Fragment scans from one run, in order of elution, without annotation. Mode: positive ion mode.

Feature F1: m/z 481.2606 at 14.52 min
peakList = {
    481.2590: 999,
    263.2407: 75,
    211.1381: 70,
    185.0656: 69,
    184.8912: 94,
    172.1253: 82,
    172.0972: 123,
    166.9952: 86,
    150.0331: 75,
    130.0871: 68
}

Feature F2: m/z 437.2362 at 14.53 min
peakList = {
    437.2331: 999,
    435.2204: 102,
    235.0330: 93,
    197.0465: 93,
    196.1351: 105,
    175.0377: 89,
    172.0989: 93,
    158.9691: 87,
    121.0321: 90,
    119.0827: 90
}

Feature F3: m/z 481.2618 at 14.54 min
peakList = {
    481.2603: 999,
    397.3497: 57,
    345.3472: 55,
    344.2399: 80,
    335.2124: 55,
    315.1520: 62,
    274.2481: 58,
    250.1147: 62,
    185.8941: 59,
    172.0982: 106
}

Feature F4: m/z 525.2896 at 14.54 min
peakList = {
    525.2874: 999,
    523.2829: 89,
    483.1847: 85,
    481.2684: 69,
    411.1295: 74,
    329.2018: 85,
    301.1360: 142,
    214.0715: 81,
    184.8859: 115,
    172.1046: 75
}

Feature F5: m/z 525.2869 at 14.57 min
peakList = {
    525.2855: 999,
    499.0760: 103,
    460.7984: 118,
    301.1466: 120,
    289.9109: 106,
    218.9676: 103,
    212.0890: 103,
    184.8904: 210,
    158.0773: 106,
    137.1358: 106
}

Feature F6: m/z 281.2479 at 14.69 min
peakList = {
    247.2592: 81,
    220.1226: 86,
    177.1746: 82,
    150.0247: 126,
    149.0246: 999,
    122.0422: 102,
    121.0251: 165,
    115.0738: 89,
    109.1010: 85,
    107.0853: 84
}

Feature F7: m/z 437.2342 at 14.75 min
peakList = {
    437.2354: 999,
    418.1881: 59,
    276.1074: 60,
    215.1048: 72,
    195.0728: 69,
    184.8858: 128,
    161.1341: 69,
    117.0759: 67,
    105.0677: 62,
    101.0621: 75
}

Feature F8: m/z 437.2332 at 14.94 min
peakList = {
    437.2343: 999,
    435.3091: 112,
    363.8552: 96,
    354.2281: 93,
    323.1613: 110,
    271.0999: 100,
    264.1378: 97,
    162.8013: 128,
    105.0687: 93,
    95.0843: 102
}

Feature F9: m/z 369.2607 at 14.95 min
peakList = {
    369.2615: 999,
    367.1873: 107,
    328.2307: 100,
    327.2274: 156,
    285.1484: 97,
    189.1651: 97,
    184.9116: 93,
    163.1441: 92,
    151.1487: 168,
    107.0834: 111
}

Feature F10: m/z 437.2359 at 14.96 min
peakList = {
    437.2356: 999,
    435.2630: 128,
    435.2228: 90,
    391.2789: 81,
    389.3114: 89,
    301.1981: 76,
    211.2076: 84,
    185.8841: 90,
    162.1048: 81,
    158.0793: 121
}

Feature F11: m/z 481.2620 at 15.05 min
peakList = {
    481.2640: 999,
    479.3061: 78,
    479.2579: 59,
    435.1878: 60,
    365.1960: 53,
    343.2233: 89,
    298.9948: 54,
    284.8183: 60,
    184.8808: 56,
    164.0037: 58
}

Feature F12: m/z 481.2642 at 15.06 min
peakList = {
    481.2633: 999,
    479.3263: 91,
    479.2535: 106,
    441.3133: 89,
    397.2989: 125,
    370.3347: 87,
    184.8898: 129,
    163.9095: 95,
    135.0376: 87,
    113.0972: 88
}

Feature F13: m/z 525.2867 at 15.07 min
peakList = {
    525.2885: 999,
    523.2719: 104,
    522.6057: 94,
    415.2881: 82,
    385.2570: 83,
    359.2150: 79,
    320.8690: 142,
    190.8972: 116,
    171.1127: 81,
    160.0992: 83
}

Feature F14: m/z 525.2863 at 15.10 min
peakList = {
    525.2883: 999,
    522.2964: 74,
    500.9318: 83,
    440.8408: 68,
    284.8167: 74,
    255.1000: 67,
    252.8725: 140,
    249.1094: 69,
    212.0838: 69,
    184.8874: 171
}

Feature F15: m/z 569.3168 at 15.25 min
peakList = {
    569.3134: 999,
    553.2525: 78,
    313.1440: 87,
    285.8136: 115,
    284.8164: 134,
    226.9489: 182,
    184.8908: 257,
    162.8549: 71,
    158.9607: 71,
    90.9912: 77
}

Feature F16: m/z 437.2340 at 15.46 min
peakList = {
    437.2339: 999,
    339.8396: 103,
    313.1756: 112,
    184.8893: 329,
    181.0398: 112,
    159.0344: 101,
    124.0821: 112,
    123.0811: 108,
    96.0114: 112,
    90.9324: 106
}

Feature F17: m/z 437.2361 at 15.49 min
peakList = {
    437.2356: 999,
    421.4930: 124,
    373.1768: 141,
    203.1882: 148,
    185.0472: 118,
    184.8910: 286,
    162.1229: 150,
    158.0786: 117,
    149.0199: 111,
    120.9842: 113
}

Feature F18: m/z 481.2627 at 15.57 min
peakList = {
    481.2643: 999,
    298.8781: 90,
    289.0595: 109,
    268.8766: 93,
    254.0952: 97,
    215.8965: 117,
    213.0610: 88,
    186.1115: 88,
    172.1026: 193,
    143.0009: 100
}

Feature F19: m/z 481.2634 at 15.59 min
peakList = {
    481.2636: 999,
    340.9223: 81,
    291.8820: 90,
    271.1439: 81,
    254.1429: 106,
    254.1022: 89,
    234.9362: 83,
    206.1516: 89,
    175.0119: 110,
    172.0939: 184
}

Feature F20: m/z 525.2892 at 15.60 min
peakList = {
    525.2897: 999,
    522.2255: 92,
    412.7688: 122,
    412.0179: 110,
    260.9632: 118,
    247.9604: 95,
    211.1418: 88,
    185.8893: 144,
    182.9146: 88,
    171.0298: 97
}

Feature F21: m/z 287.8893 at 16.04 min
peakList = {
    236.8741: 214,
    226.8913: 491,
    208.8825: 437,
    200.8685: 173,
    190.8725: 999,
    189.8772: 170,
    178.8941: 186,
    172.8609: 592,
    170.8630: 221,
    128.8711: 223
}

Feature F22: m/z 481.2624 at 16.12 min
peakList = {
    481.2640: 999,
    397.0585: 196,
    315.0594: 164,
    253.0669: 239,
    248.9016: 158,
    238.9172: 192,
    232.9297: 156,
    214.9210: 192,
    202.8905: 196,
    174.9046: 158
}

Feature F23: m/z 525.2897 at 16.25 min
peakList = {
    525.2862: 999,
    487.5339: 166,
    486.3189: 151,
    485.2762: 155,
    463.4830: 153,
    421.9824: 151,
    250.9442: 151,
    248.8988: 205,
    232.9294: 186,
    214.9163: 501
}

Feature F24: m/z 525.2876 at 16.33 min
peakList = {
    525.2891: 999,
    441.1462: 157,
    384.8267: 211,
    331.1169: 138,
    313.3381: 135,
    245.0391: 167,
    232.9288: 264,
    230.8922: 150,
    214.9178: 150,
    129.1054: 170
}

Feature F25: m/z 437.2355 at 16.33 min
peakList = {
    437.2360: 999,
    350.8034: 186,
    345.2040: 135,
    319.7854: 135,
    312.7578: 150,
    289.9355: 148,
    250.9368: 137,
    233.9378: 212,
    232.9262: 165,
    124.9963: 146
}

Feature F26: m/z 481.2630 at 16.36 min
peakList = {
    481.2621: 999,
    449.7510: 89,
    414.9859: 115,
    355.3263: 114,
    258.8734: 98,
    254.0982: 87,
    248.8993: 132,
    238.1123: 93,
    214.9170: 88,
    192.9151: 106
}

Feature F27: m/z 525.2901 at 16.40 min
peakList = {
    525.2892: 999,
    463.7995: 144,
    459.1420: 149,
    416.9827: 130,
    401.2108: 135,
    248.9013: 134,
    230.8902: 142,
    223.1528: 144,
    211.1471: 178,
    123.0546: 162
}

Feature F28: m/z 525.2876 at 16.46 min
peakList = {
    525.2885: 999,
    501.7281: 165,
    496.5854: 138,
    461.4387: 138,
    449.7625: 138,
    376.9772: 134,
    370.3490: 132,
    132.9594: 149,
    117.9789: 167,
    101.0762: 132
}

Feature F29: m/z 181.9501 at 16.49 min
peakList = {
    172.9449: 115,
    152.9664: 154,
    129.0235: 126,
    116.9705: 160,
    113.9645: 257,
    110.9424: 124,
    101.9533: 140,
    97.9924: 117,
    97.9687: 999,
    96.9366: 114
}

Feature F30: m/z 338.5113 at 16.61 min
peakList = {
    331.1152: 211,
    244.1648: 486,
    231.1206: 164,
    217.1351: 200,
    209.1236: 152,
    168.1102: 164,
    163.0867: 156,
    155.0916: 149,
    147.1105: 198,
    110.0712: 999
}

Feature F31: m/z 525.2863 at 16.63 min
peakList = {
    525.2847: 999,
    520.1727: 159,
    499.2698: 147,
    454.9702: 155,
    454.0252: 147,
    427.2400: 151,
    351.8672: 166,
    345.7601: 157,
    219.8977: 143,
    195.0893: 147
}

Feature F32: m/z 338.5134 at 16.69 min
peakList = {
    271.0739: 285,
    269.0394: 181,
    245.1695: 195,
    244.1657: 215,
    167.1172: 204,
    155.0917: 200,
    151.1237: 201,
    129.1002: 243,
    120.0806: 176,
    110.0716: 999
}

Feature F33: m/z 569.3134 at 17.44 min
peakList = {
    569.3122: 999,
    561.9674: 23,
    433.7029: 24,
    334.1970: 24,
    330.9851: 23,
    270.9295: 25,
    192.9711: 23,
    185.1248: 24,
    177.1105: 24,
    172.0938: 37
}

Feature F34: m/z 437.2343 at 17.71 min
peakList = {
    437.2348: 999,
    425.9978: 124,
    363.8866: 123,
    311.1157: 128,
    251.2796: 121,
    240.0784: 121,
    232.1411: 121,
    172.0953: 239,
    158.0809: 197,
    110.0720: 111
}

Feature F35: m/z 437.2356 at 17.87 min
peakList = {
    437.2372: 999,
    403.3203: 111,
    373.2055: 97,
    335.0129: 97,
    295.2088: 114,
    266.1216: 120,
    227.0331: 96,
    211.0780: 96,
    172.0945: 148,
    140.0661: 110
}

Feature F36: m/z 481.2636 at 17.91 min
peakList = {
    481.2612: 999,
    374.9888: 102,
    366.1839: 96,
    362.1781: 121,
    326.1398: 99,
    293.1151: 101,
    254.1074: 96,
    200.0183: 96,
    177.0210: 110,
    156.1125: 101
}

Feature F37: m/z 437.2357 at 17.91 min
peakList = {
    437.2351: 999,
    262.1520: 163,
    255.1001: 180,
    199.1449: 163,
    199.0327: 161,
    184.0693: 187,
    172.0936: 225,
    144.1010: 156,
    141.0723: 161,
    132.0489: 185
}

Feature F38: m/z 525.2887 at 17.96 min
peakList = {
    525.2874: 999,
    490.9504: 107,
    389.3199: 104,
    339.1440: 90,
    305.0019: 97,
    304.0445: 88,
    265.1476: 82,
    254.0031: 90,
    205.0767: 93,
    147.0077: 88
}

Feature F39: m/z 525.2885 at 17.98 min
peakList = {
    525.2874: 999,
    393.0434: 111,
    373.4246: 139,
    332.3732: 100,
    295.0519: 172,
    278.0741: 105,
    266.9733: 118,
    233.9682: 119,
    216.0280: 114,
    103.0647: 126
}

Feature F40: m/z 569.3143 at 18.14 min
peakList = {
    569.3122: 999,
    514.0803: 143,
    510.1443: 143,
    410.9611: 172,
    325.1539: 139,
    258.1224: 148,
    244.9238: 183,
    212.0901: 152,
    156.9882: 177,
    135.1416: 161
}

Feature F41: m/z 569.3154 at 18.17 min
peakList = {
    569.3158: 999,
    343.0800: 118,
    306.1037: 118,
    261.0113: 113,
    259.1359: 109,
    256.9709: 107,
    230.1166: 107,
    177.1616: 105,
    163.1217: 109,
    159.0072: 131
}

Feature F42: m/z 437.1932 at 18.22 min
peakList = {
    437.1950: 999,
    435.2253: 121,
    434.9931: 129,
    375.2281: 121,
    369.7956: 125,
    275.1547: 142,
    212.0934: 205,
    184.8904: 121,
    158.0803: 145,
    153.1318: 127
}

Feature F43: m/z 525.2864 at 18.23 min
peakList = {
    525.2883: 999,
    455.1166: 88,
    279.1190: 91,
    259.1326: 96,
    235.1249: 92,
    225.9471: 92,
    201.0348: 92,
    200.0045: 91,
    172.0959: 136,
    121.0738: 88
}

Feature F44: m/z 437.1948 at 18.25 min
peakList = {
    389.2414: 512,
    327.8116: 588,
    327.2144: 529,
    291.1007: 714,
    267.0607: 521,
    212.0908: 999,
    191.1619: 646,
    177.0503: 546,
    143.0864: 521,
    130.0867: 999
}

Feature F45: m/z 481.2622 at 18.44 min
peakList = {
    481.2629: 999,
    285.1086: 66,
    273.1930: 64,
    254.0993: 92,
    249.1415: 96,
    212.0900: 103,
    211.1434: 74,
    173.0973: 65,
    172.0971: 105,
    101.9477: 64
}

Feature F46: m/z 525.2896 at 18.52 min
peakList = {
    525.2889: 999,
    500.7603: 73,
    381.3373: 73,
    289.1430: 87,
    272.9865: 76,
    268.1181: 71,
    249.1106: 106,
    172.0959: 76,
    156.9586: 78,
    146.0960: 93
}

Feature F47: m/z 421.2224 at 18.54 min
peakList = {
    421.2210: 999,
    327.1970: 130,
    315.2059: 132,
    279.0629: 136,
    204.1415: 154,
    192.0951: 125,
    184.8870: 165,
    158.9571: 130,
    149.0200: 245,
    109.1019: 144
}

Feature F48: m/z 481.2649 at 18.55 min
peakList = {
    481.2638: 999,
    421.3546: 70,
    307.1655: 81,
    293.0614: 77,
    254.0950: 75,
    174.0350: 75,
    173.1060: 81,
    172.0986: 106,
    165.1617: 72,
    153.1221: 76
}

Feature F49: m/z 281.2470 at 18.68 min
peakList = {
    196.0606: 121,
    186.1387: 91,
    150.0264: 482,
    149.0234: 999,
    137.1364: 94,
    134.1000: 98,
    127.1300: 104,
    121.1024: 131,
    121.0312: 238,
    99.0405: 90
}

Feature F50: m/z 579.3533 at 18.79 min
peakList = {
    579.3494: 999,
    438.8533: 124,
    353.1491: 128,
    301.1474: 226,
    284.8118: 130,
    240.0919: 153,
    199.0555: 132,
    185.8837: 124,
    168.0403: 132,
    140.0686: 199
}

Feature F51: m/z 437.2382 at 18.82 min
peakList = {
    437.2372: 999,
    346.1613: 96,
    335.2970: 109,
    284.1631: 100,
    184.8900: 331,
    177.0928: 106,
    175.1118: 100,
    149.0248: 186,
    147.1115: 112,
    137.0944: 103
}

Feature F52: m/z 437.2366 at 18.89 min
peakList = {
    437.2343: 999,
    400.3596: 94,
    357.3338: 86,
    325.2004: 87,
    241.9062: 111,
    234.1536: 86,
    205.0426: 107,
    139.0775: 94,
    121.0979: 91,
    111.1146: 87
}

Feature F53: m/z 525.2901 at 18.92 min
peakList = {
    525.2872: 999,
    411.2552: 100,
    391.3661: 103,
    342.1489: 108,
    282.8208: 113,
    235.1676: 105,
    202.9018: 103,
    184.8864: 102,
    172.0935: 163,
    146.9186: 102
}

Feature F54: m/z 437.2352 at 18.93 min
peakList = {
    437.2368: 999,
    430.1064: 108,
    291.1619: 111,
    281.0952: 121,
    263.1252: 100,
    192.1858: 135,
    184.8885: 172,
    135.1208: 98,
    135.0053: 108,
    133.0879: 110
}

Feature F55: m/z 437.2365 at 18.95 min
peakList = {
    437.2368: 999,
    435.3083: 108,
    393.3822: 75,
    219.2095: 78,
    203.1402: 78,
    185.8864: 170,
    149.0223: 108,
    148.0774: 82,
    138.0269: 82,
    109.1018: 73
}

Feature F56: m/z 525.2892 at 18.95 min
peakList = {
    525.2884: 999,
    523.2753: 129,
    239.0856: 108,
    235.0945: 113,
    190.9093: 116,
    185.1283: 104,
    163.0708: 122,
    149.1461: 122,
    119.0830: 105,
    64.0154: 115
}

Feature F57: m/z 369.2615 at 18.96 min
peakList = {
    369.2608: 999,
    327.2271: 201,
    251.1222: 107,
    203.1146: 110,
    185.0932: 103,
    184.8910: 221,
    127.0403: 107,
    108.0827: 107,
    107.0868: 172,
    95.0866: 105
}

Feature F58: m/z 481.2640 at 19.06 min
peakList = {
    481.2615: 999,
    291.2270: 80,
    282.8181: 68,
    226.9587: 74,
    213.1629: 78,
    184.8916: 75,
    172.0948: 109,
    158.0863: 69,
    135.1188: 123,
    109.1228: 78
}

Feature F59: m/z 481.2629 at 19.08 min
peakList = {
    481.2622: 999,
    460.3783: 79,
    415.3862: 68,
    241.0974: 74,
    229.1440: 71,
    186.1226: 77,
    184.8894: 112,
    165.1669: 72,
    133.1183: 76,
    111.0457: 76
}

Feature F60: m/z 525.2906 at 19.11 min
peakList = {
    525.2904: 999,
    476.3378: 100,
    346.7907: 153,
    321.9507: 84,
    268.8184: 118,
    266.1687: 85,
    208.8864: 83,
    185.8890: 83,
    184.8912: 177,
    145.1078: 100
}

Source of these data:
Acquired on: maXis
Run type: blank
Data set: Cave Bacteria Metabolic Profiling
Keywords: Cave Bacteria
Accession: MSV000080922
